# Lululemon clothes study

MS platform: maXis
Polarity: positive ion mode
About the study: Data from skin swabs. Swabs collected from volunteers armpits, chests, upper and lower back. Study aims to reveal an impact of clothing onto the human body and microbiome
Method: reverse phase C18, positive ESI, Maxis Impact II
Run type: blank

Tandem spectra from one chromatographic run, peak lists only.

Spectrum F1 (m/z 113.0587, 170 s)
mz | 113.0601 | 106.6964 | 96.0823
rel. int. | 100 | 6 | 5

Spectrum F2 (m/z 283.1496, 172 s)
mz | 283.1513 | 123.0400 | 167.0679 | 183.1025 | 225.1104 | 265.1465 | 267.1605 | 181.0493 | 251.1252 | 141.0548 | 153.0646 | 147.0056 | 213.1331 | 270.0706 | 121.1010 | 198.0643 | 211.0912 | 128.9878 | 113.0413 | 169.0915 | 175.0684 | 183.0823
rel. int. | 100 | 54 | 18 | 17 | 15 | 14 | 14 | 13 | 13 | 12 | 12 | 11 | 11 | 11 | 10 | 10 | 10 | 10 | 9 | 9 | 9 | 9

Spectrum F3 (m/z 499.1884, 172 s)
mz | 181.0486 | 241.1020 | 283.1507 | 343.1020 | 265.0787 | 183.0599 | 242.1048 | 325.0923 | 155.0708 | 315.0259 | 137.0614 | 174.0922 | 330.2745 | 374.1995 | 379.1700 | 407.1382 | 199.0604 | 479.2010 | 232.1129 | 120.0557 | 353.1133 | 497.1697
rel. int. | 100 | 47 | 19 | 12 | 11 | 10 | 10 | 9 | 9 | 8 | 7 | 7 | 7 | 7 | 7 | 7 | 7 | 7 | 7 | 7 | 7 | 7

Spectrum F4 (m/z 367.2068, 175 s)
mz | 367.2071 | 262.0599 | 175.0367 | 225.0824 | 353.1131 | 245.2146 | 147.0804 | 195.1101 | 233.1060 | 365.1440 | 193.0986 | 343.0777 | 225.1157 | 260.9553 | 357.1700 | 361.1101 | 349.1575 | 119.0779 | 177.0131 | 209.0361 | 243.1794 | 296.2452
rel. int. | 100 | 21 | 20 | 19 | 19 | 19 | 18 | 18 | 18 | 18 | 17 | 17 | 17 | 16 | 16 | 16 | 16 | 15 | 15 | 15 | 15 | 15

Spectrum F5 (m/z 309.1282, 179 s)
mz | 309.1328 | 135.1182 | 296.0809 | 191.1141 | 264.9630 | 219.0877 | 85.0276 | 167.0623 | 298.0958 | 115.1173 | 137.0551 | 97.0273 | 204.9819 | 235.1355 | 225.0959 | 273.1719 | 274.1899 | 181.0849 | 289.1554 | 290.0637 | 189.1315 | 194.9767
rel. int. | 100 | 15 | 12 | 12 | 11 | 11 | 11 | 11 | 10 | 10 | 10 | 9 | 9 | 9 | 9 | 9 | 9 | 9 | 9 | 9 | 8 | 8

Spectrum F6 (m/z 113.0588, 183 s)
mz | 113.0587 | 93.5958
rel. int. | 100 | 11

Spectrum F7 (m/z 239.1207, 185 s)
mz | 133.1048 | 226.0905 | 95.0464 | 163.0760 | 114.0578 | 137.0930 | 183.1111 | 220.0911 | 185.0213 | 174.0555 | 97.0508 | 99.0484 | 113.0985 | 141.0620 | 221.0819 | 165.0938 | 123.0814 | 186.0521 | 135.0765 | 185.0484 | 132.0752 | 192.1341
rel. int. | 100 | 79 | 74 | 74 | 68 | 68 | 68 | 68 | 66 | 64 | 60 | 55 | 55 | 53 | 53 | 51 | 49 | 47 | 45 | 45 | 43 | 43

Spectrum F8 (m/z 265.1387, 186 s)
mz | 265.1418 | 205.0865 | 173.0585 | 145.0655 | 209.1180 | 235.0986 | 185.1158 | 217.0864 | 203.0683 | 223.0998 | 190.0627 | 188.0919 | 163.1164 | 161.0577 | 211.1228 | 221.0431 | 239.0756 | 167.0703 | 247.1335 | 159.1075 | 207.1026 | 255.1392
rel. int. | 100 | 15 | 12 | 10 | 6 | 6 | 5 | 5 | 5 | 4 | 4 | 4 | 4 | 3 | 3 | 3 | 3 | 3 | 3 | 3 | 3 | 3

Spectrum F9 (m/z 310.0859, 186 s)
mz | 308.1521 | 291.1017 | 211.0736 | 209.0434 | 273.1484 | 217.0908 | 202.0978 | 111.0785 | 134.0598 | 135.0624 | 212.1658 | 131.0905 | 189.1148 | 282.0638 | 293.1148 | 200.0758 | 257.1855 | 139.0725 | 240.0465 | 107.0852 | 219.0844 | 227.0615
rel. int. | 100 | 56 | 54 | 52 | 44 | 43 | 39 | 38 | 38 | 38 | 38 | 37 | 37 | 37 | 37 | 36 | 36 | 33 | 33 | 32 | 32 | 32

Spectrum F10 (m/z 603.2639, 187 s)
mz | 415.1647 | 245.0697 | 263.0800 | 227.0575 | 416.1698 | 433.1723 | 264.0816 | 307.1518 | 209.0523 | 434.1800 | 205.0903 | 211.1668 | 228.0634 | 223.0972 | 417.1718 | 183.1058 | 509.6528 | 527.5203 | 251.1695 | 415.0942 | 191.1086 | 306.1365
rel. int. | 100 | 29 | 28 | 17 | 16 | 9 | 8 | 7 | 5 | 5 | 4 | 4 | 4 | 3 | 3 | 3 | 3 | 3 | 3 | 3 | 3 | 3

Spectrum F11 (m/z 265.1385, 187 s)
mz | 265.1421 | 249.1479 | 209.1168 | 167.1042 | 97.0646 | 231.1311 | 215.0827 | 189.1302 | 218.0985 | 256.1331 | 249.1019 | 97.1038 | 101.0243 | 129.0670 | 171.1261 | 173.0615 | 207.1381 | 157.0347 | 167.0700 | 187.0749 | 191.1031 | 247.0489
rel. int. | 100 | 10 | 9 | 8 | 6 | 5 | 5 | 5 | 5 | 5 | 4 | 4 | 4 | 4 | 4 | 4 | 4 | 4 | 4 | 4 | 4 | 4

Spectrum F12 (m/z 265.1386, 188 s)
mz | 265.1414 | 249.1490 | 209.1188 | 133.0315 | 83.0579 | 154.0347 | 133.0614 | 147.1170 | 249.1068 | 161.0986 | 249.0790 | 173.0530 | 221.1593 | 97.0411 | 173.1374 | 179.0965 | 191.1056 | 246.1610 | 107.0443 | 168.0691 | 157.0623 | 203.1217
rel. int. | 100 | 4 | 3 | 3 | 3 | 3 | 3 | 3 | 3 | 2 | 2 | 2 | 2 | 2 | 2 | 2 | 2 | 2 | 2 | 2 | 2 | 2

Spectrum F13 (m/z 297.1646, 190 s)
mz | 297.1676 | 133.0666 | 107.0488 | 193.1043 | 169.1046 | 123.0859 | 280.1297 | 181.0260 | 165.0888 | 283.0921 | 107.0846 | 147.0806 | 170.9977 | 175.1107 | 125.0958 | 280.1521 | 263.1777 | 99.0444 | 141.0549 | 181.0510 | 251.1695 | 281.1799
rel. int. | 100 | 46 | 39 | 29 | 28 | 27 | 27 | 26 | 25 | 25 | 24 | 24 | 23 | 23 | 21 | 20 | 20 | 19 | 19 | 19 | 19 | 19

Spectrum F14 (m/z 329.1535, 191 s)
mz | 329.1562 | 211.0745 | 311.1243 | 295.1929 | 253.0762 | 167.0725 | 139.1103 | 256.1139 | 240.1148 | 113.0595 | 275.1305 | 251.1158 | 211.1260 | 294.1197 | 293.1095 | 318.1408 | 107.0854 | 168.0521 | 181.0741 | 226.0965 | 257.0933 | 139.0399
rel. int. | 100 | 10 | 9 | 6 | 6 | 6 | 5 | 5 | 5 | 5 | 5 | 4 | 4 | 4 | 4 | 4 | 4 | 4 | 4 | 4 | 4 | 4

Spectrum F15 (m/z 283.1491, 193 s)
mz | 283.1518 | 255.0953 | 239.0177 | 265.1092 | 247.1491 | 183.0816 | 281.1355 | 81.0716 | 264.0823 | 266.1023 | 97.9693 | 176.1136 | 226.0039 | 224.0772 | 133.1004 | 139.0071 | 188.0815 | 205.0705 | 246.1546 | 253.0843 | 120.0951 | 177.1326
rel. int. | 100 | 27 | 21 | 21 | 19 | 18 | 18 | 18 | 18 | 18 | 17 | 17 | 17 | 16 | 15 | 15 | 15 | 14 | 14 | 14 | 14 | 14

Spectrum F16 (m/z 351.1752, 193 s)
mz | 351.1801 | 195.0659 | 293.1753 | 107.0497 | 247.0657 | 267.0894 | 349.1584 | 179.0647 | 125.1003 | 175.1055 | 127.0771 | 245.0809 | 293.1372 | 261.1519 | 283.0822 | 338.0544 | 324.1617 | 183.1005 | 258.0844 | 268.0942 | 268.1366 | 293.0733
rel. int. | 100 | 21 | 20 | 18 | 16 | 16 | 15 | 12 | 12 | 12 | 11 | 11 | 11 | 10 | 10 | 10 | 10 | 10 | 10 | 10 | 10 | 10

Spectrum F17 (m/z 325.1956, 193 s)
mz | 325.1980 | 323.1858 | 323.1396 | 213.0549 | 309.0778 | 308.2241 | 124.0268 | 159.1079 | 197.1172 | 309.1877 | 176.0846 | 307.1307 | 194.0686 | 210.0800 | 153.0869 | 309.1396 | 105.0754 | 190.0750 | 193.1182 | 151.0511 | 254.1293 | 279.0857
rel. int. | 100 | 37 | 20 | 18 | 17 | 16 | 16 | 16 | 16 | 16 | 16 | 16 | 15 | 15 | 15 | 14 | 13 | 13 | 13 | 13 | 13 | 13

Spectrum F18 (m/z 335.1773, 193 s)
mz | 335.1822 | 285.1062 | 327.1121 | 143.1035 | 240.1027 | 175.0844 | 203.0053 | 333.1637 | 106.0473 | 317.1729 | 226.1207 | 231.1130 | 251.1293 | 324.1617 | 219.9968 | 113.0499 | 197.1379 | 274.0319 | 119.0434 | 304.0915 | 235.0916 | 231.0918
rel. int. | 100 | 15 | 14 | 14 | 14 | 13 | 13 | 13 | 12 | 12 | 12 | 12 | 12 | 12 | 12 | 11 | 11 | 11 | 11 | 11 | 10 | 10

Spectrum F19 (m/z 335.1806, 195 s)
mz | 335.1840 | 267.0908 | 216.0677 | 198.0837 | 226.0872 | 144.0458 | 162.0601 | 216.0941 | 235.0925 | 294.1783 | 195.0682 | 321.1633 | 137.0602 | 317.1698 | 229.0669 | 314.1216 | 153.0891 | 203.0871 | 252.9523 | 255.0789 | 311.0619 | 111.1121
rel. int. | 100 | 40 | 25 | 23 | 23 | 21 | 21 | 21 | 20 | 19 | 18 | 18 | 18 | 18 | 17 | 17 | 17 | 17 | 17 | 17 | 17 | 16

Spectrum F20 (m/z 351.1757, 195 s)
mz | 351.1772 | 258.0824 | 165.0953 | 335.2198 | 253.1646 | 155.1013 | 349.1996 | 93.0705 | 235.0253 | 257.0770 | 167.1238 | 234.9734 | 193.1233 | 342.1633 | 91.0414 | 113.0581 | 247.0578 | 333.1649 | 349.1638 | 291.1564 | 149.0577 | 107.0482
rel. int. | 100 | 17 | 16 | 14 | 14 | 13 | 13 | 12 | 12 | 12 | 12 | 12 | 12 | 12 | 11 | 11 | 11 | 11 | 11 | 11 | 10 | 10

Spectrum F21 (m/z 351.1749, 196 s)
mz | 351.1767 | 245.0639 | 125.0955 | 217.1520 | 123.0745 | 333.1574 | 195.0903 | 223.8945 | 212.1019 | 246.1039 | 115.1064 | 145.0153 | 238.0542 | 289.1717 | 317.1747 | 130.0709 | 198.1088 | 319.9294 | 349.1957 | 205.1184 | 219.1315 | 232.9567
rel. int. | 100 | 36 | 25 | 25 | 24 | 24 | 21 | 19 | 19 | 19 | 18 | 18 | 18 | 18 | 18 | 17 | 17 | 17 | 17 | 16 | 16 | 16

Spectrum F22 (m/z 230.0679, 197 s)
mz | 230.0694 | 105.0331 | 197.0117 | 160.9900 | 225.0614 | 215.0227 | 178.9999 | 212.0974 | 106.0369 | 181.0380 | 151.0711 | 149.0563 | 176.0447 | 213.1069 | 100.9914 | 152.1150 | 145.0191 | 163.0240 | 102.0416 | 131.0884 | 182.1530 | 207.0499
rel. int. | 100 | 74 | 29 | 28 | 22 | 18 | 18 | 17 | 15 | 15 | 11 | 10 | 9 | 8 | 8 | 8 | 8 | 8 | 7 | 7 | 7 | 7

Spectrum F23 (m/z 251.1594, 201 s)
mz | 251.1616 | 233.1078 | 170.1526 | 85.0994 | 190.0668 | 234.1475 | 134.1110 | 187.1078 | 125.1092 | 201.1568 | 215.1764 | 217.0742 | 243.1116 | 109.0606 | 209.1143 | 217.0148 | 121.1012 | 93.0688 | 211.0858 | 189.1263 | 157.1022 | 235.0656
rel. int. | 100 | 8 | 7 | 6 | 6 | 6 | 5 | 5 | 5 | 5 | 5 | 5 | 5 | 4 | 4 | 4 | 4 | 4 | 4 | 3 | 3 | 3

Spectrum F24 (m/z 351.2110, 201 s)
mz | 351.2142 | 349.2090 | 333.2011 | 349.1649 | 333.1418 | 239.2395 | 270.1230 | 109.0647 | 170.0591 | 177.0081 | 196.0435 | 203.9485 | 287.0667 | 295.1192 | 201.0918 | 169.0478 | 189.1345 | 185.1245 | 341.1004 | 181.0449 | 217.0676 | 255.0859
rel. int. | 100 | 16 | 11 | 10 | 9 | 8 | 8 | 8 | 8 | 8 | 8 | 8 | 8 | 8 | 8 | 7 | 7 | 7 | 7 | 7 | 7 | 7

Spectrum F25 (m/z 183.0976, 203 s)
mz | 183.1006 | 177.9815 | 108.0892 | 172.0722 | 98.9710 | 96.0895 | 121.1032 | 125.0578 | 162.9691 | 143.9957 | 170.9976 | 179.0820 | 113.0603 | 141.9621 | 156.1380 | 165.0912 | 108.9585 | 137.1349 | 100.9922 | 123.0770 | 163.0454 | 167.1008
rel. int. | 100 | 27 | 21 | 21 | 19 | 18 | 17 | 16 | 15 | 14 | 14 | 14 | 13 | 13 | 13 | 13 | 12 | 12 | 11 | 11 | 10 | 9

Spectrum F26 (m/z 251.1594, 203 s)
mz | 251.1612 | 210.0538 | 219.1201 | 216.1440 | 233.1186 | 135.0001 | 189.0685 | 233.1699 | 208.0784 | 215.0884 | 235.1049 | 105.0365 | 151.1145 | 161.0604 | 233.1486 | 159.1127 | 191.1801 | 232.0795 | 234.9617 | 147.0780 | 187.0639 | 191.1553
rel. int. | 100 | 21 | 13 | 13 | 13 | 12 | 11 | 11 | 11 | 10 | 10 | 10 | 10 | 10 | 9 | 9 | 9 | 9 | 9 | 9 | 9 | 9

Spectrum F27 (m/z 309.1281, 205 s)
mz | 309.1310 | 156.0762 | 156.0123 | 245.0999 | 218.0216 | 108.0440 | 293.1803 | 156.1202 | 291.1929 | 108.0127 | 210.1492 | 213.1042 | 155.1066 | 245.2493 | 230.0837 | 92.0518 | 157.0821 | 170.0590 | 118.0654 | 121.1011 | 154.0610 | 173.0587
rel. int. | 100 | 61 | 50 | 35 | 28 | 26 | 22 | 13 | 13 | 11 | 10 | 10 | 10 | 9 | 9 | 9 | 9 | 9 | 9 | 9 | 9 | 9

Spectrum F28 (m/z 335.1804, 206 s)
mz | 335.1837 | 280.1416 | 333.0593 | 275.1674 | 137.0602 | 167.0729 | 184.0748 | 323.9326 | 166.0551 | 291.1778 | 333.6569 | 179.0836 | 319.1368 | 322.1108 | 206.9400 | 333.1139 | 209.0597 | 317.1618 | 135.1185 | 183.1115 | 201.1004 | 218.1606
rel. int. | 100 | 15 | 12 | 11 | 10 | 10 | 9 | 9 | 9 | 9 | 9 | 9 | 9 | 9 | 8 | 8 | 8 | 8 | 8 | 8 | 8 | 8

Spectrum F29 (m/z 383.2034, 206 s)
mz | 383.2007 | 381.2231 | 381.1913 | 313.1985 | 345.1769 | 334.9459 | 313.1492 | 218.1194 | 327.1629 | 333.1878 | 179.0676 | 223.1094 | 169.0530 | 223.0826 | 259.0838 | 99.0387 | 118.0872 | 197.0766 | 203.1417 | 209.0740 | 363.2182 | 319.2115
rel. int. | 100 | 83 | 73 | 38 | 37 | 35 | 35 | 33 | 32 | 32 | 31 | 31 | 30 | 29 | 29 | 28 | 28 | 28 | 28 | 28 | 28 | 27

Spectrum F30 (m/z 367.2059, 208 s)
mz | 367.2109 | 365.1959 | 295.1705 | 365.1545 | 347.1915 | 251.1255 | 290.1183 | 151.0879 | 270.0739 | 351.1705 | 249.1161 | 309.1444 | 159.0627 | 197.0457 | 95.0757 | 209.1546 | 101.0584 | 252.0637 | 335.1753 | 331.1551 | 331.1877 | 365.2388
rel. int. | 100 | 58 | 22 | 22 | 19 | 17 | 15 | 15 | 13 | 13 | 13 | 13 | 12 | 12 | 12 | 12 | 11 | 11 | 11 | 11 | 10 | 10
